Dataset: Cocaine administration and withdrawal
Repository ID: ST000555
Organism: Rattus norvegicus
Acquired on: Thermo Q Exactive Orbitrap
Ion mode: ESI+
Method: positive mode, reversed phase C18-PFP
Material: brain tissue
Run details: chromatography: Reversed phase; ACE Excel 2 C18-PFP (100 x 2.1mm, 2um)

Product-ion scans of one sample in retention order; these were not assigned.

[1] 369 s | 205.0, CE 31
mz,intensity
84.2,3
126.1,3
145.2,2
149.2,3
154.1,2
160.9,39
163.0,2
169.2,10
170.0,36
171.9,4
173.0,5
177.0,3
179.0,10
186.2,36
187.1,100
188.0,5
205.0,2

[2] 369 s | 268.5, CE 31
mz,intensity
123.2,7
136.3,10
152.2,7
171.2,12
179.1,13
182.0,22
193.1,7
195.1,8
196.2,8
199.1,8
208.1,11
209.1,12
210.0,8
211.2,8
213.3,11
219.2,16
222.2,21
223.2,45
224.1,9
225.1,37
226.9,13
233.2,15
235.3,10
236.1,53
237.1,60
239.2,11
240.1,10
241.2,18
249.5,15
250.1,71
251.1,100
252.1,7
253.2,15
253.8,10
254.6,8
259.1,8

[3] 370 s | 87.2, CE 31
mz,intensity
55.1,100
57.2,7
59.2,2
69.2,80

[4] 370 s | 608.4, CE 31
mz,intensity
558.5,4
559.5,11
574.6,2
575.5,3
589.0,3
589.6,8
590.4,52
591.2,100

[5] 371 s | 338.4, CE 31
mz,intensity
109.1,3
111.1,3
121.2,3
123.2,3
125.2,3
128.2,2
135.1,6
137.2,2
139.2,2
142.1,3
149.2,6
153.2,2
156.2,3
163.3,6
167.1,2
177.3,4
181.2,2
184.3,5
191.2,3
198.3,5
205.3,2
212.3,4
219.2,3
223.2,2
226.3,8
233.3,2
240.2,7
247.3,3
254.3,8
268.3,6
282.3,7
303.3,65
304.3,5
305.8,3
321.3,100
322.4,9

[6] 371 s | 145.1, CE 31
mz,intensity
85.1,100
86.2,7
101.1,2
103.2,5
127.0,44

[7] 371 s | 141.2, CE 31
mz,intensity
58.1,4
84.1,61
85.2,18
97.0,14
109.0,100
123.1,4
127.0,24
141.1,5

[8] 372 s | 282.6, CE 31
mz,intensity
134.2,5
135.2,4
152.3,9
153.0,100
163.2,4
171.1,5
174.1,4
177.1,7
181.2,7
185.2,6
207.2,6
209.3,6
213.2,5
219.1,5
223.1,11
224.4,4
225.2,4
227.2,4
232.9,4
236.0,8
237.0,15
238.0,7
239.0,11
247.1,22
249.5,4
250.1,26
251.0,39
253.0,10
254.1,7
255.1,10
264.3,34
265.1,81
266.1,14
267.1,9
268.1,6
282.4,4

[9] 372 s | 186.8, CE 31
mz,intensity
85.2,3
88.1,4
99.2,3
109.5,3
110.4,9
111.2,13
114.1,2
116.2,7
123.3,17
124.1,4
126.2,12
127.1,13
128.1,3
129.1,48
131.0,6
137.1,6
139.2,8
140.1,9
141.0,8
142.0,5
143.0,11
144.0,6
145.1,7
146.2,6
150.3,4
151.2,15
154.0,26
155.1,70
157.3,4
158.1,9
159.2,8
168.2,55
169.0,100
170.0,19
178.7,3
186.9,3

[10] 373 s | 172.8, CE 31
mz,intensity
141.1,100

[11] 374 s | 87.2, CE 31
mz,intensity
55.1,100
56.2,2
57.1,9
69.1,68

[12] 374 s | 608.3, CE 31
mz,intensity
558.7,3
559.5,10
589.1,10
590.3,19
591.2,100

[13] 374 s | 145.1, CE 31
mz,intensity
85.1,100
86.1,7
103.1,5
127.0,43

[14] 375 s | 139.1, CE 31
mz,intensity
107.1,43
121.2,100
125.0,8
139.1,9

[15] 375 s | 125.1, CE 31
mz,intensity
93.1,11
107.0,100
125.1,10

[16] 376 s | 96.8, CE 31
mz,intensity
55.2,100
57.2,10
67.3,14
69.2,52
79.3,15
97.1,3

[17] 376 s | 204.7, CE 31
mz,intensity
60.2,7
84.2,3
126.1,4
144.2,2
145.1,6
149.1,4
154.1,4
158.2,5
159.0,4
160.1,5
161.0,57
162.1,2
163.1,3
168.0,4
169.1,16
170.1,22
172.0,14
173.1,16
174.0,2
175.0,4
176.0,4
177.0,6
179.0,13
186.1,100
187.1,94
188.0,3
195.2,2

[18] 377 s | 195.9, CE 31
mz,intensity
164.0,100

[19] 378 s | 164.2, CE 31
mz,intensity
107.1,3
118.0,21
132.0,100
133.1,7
134.0,55
135.0,2
149.9,5

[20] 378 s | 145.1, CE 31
mz,intensity
85.1,74
86.2,5
99.1,18
103.2,3
127.1,100

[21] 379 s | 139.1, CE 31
mz,intensity
107.1,60
121.0,100
125.0,11
139.0,12

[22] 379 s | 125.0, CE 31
mz,intensity
93.0,7
107.2,100
125.0,6

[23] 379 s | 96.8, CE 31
mz,intensity
55.3,7
67.2,14
69.1,100
79.2,64

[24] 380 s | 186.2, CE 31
mz,intensity
110.1,14
126.2,3
139.2,2
153.9,100
157.1,3
167.1,13
168.2,10
169.1,10
170.1,3
171.9,6

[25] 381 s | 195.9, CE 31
mz,intensity
164.0,100

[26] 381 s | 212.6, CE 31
mz,intensity
139.0,2
150.1,4
152.3,2
153.2,3
166.1,4
167.1,4
168.2,3
169.1,2
170.2,3
177.1,3
180.0,17
181.0,100
182.0,2
184.1,4
185.2,4
194.1,11
195.1,39
198.9,7
213.0,3

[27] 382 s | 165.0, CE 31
mz,intensity
118.0,25
119.0,3
123.1,2
132.0,100
133.0,88
134.0,58
135.0,4
149.9,6

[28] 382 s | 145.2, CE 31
mz,intensity
85.1,81
86.1,5
99.1,16
103.2,3
127.0,100

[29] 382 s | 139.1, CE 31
mz,intensity
83.0,4
93.2,2
95.1,3
107.1,46
121.1,100
125.0,10
139.1,9

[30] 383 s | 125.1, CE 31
mz,intensity
93.1,7
107.2,100
125.0,7
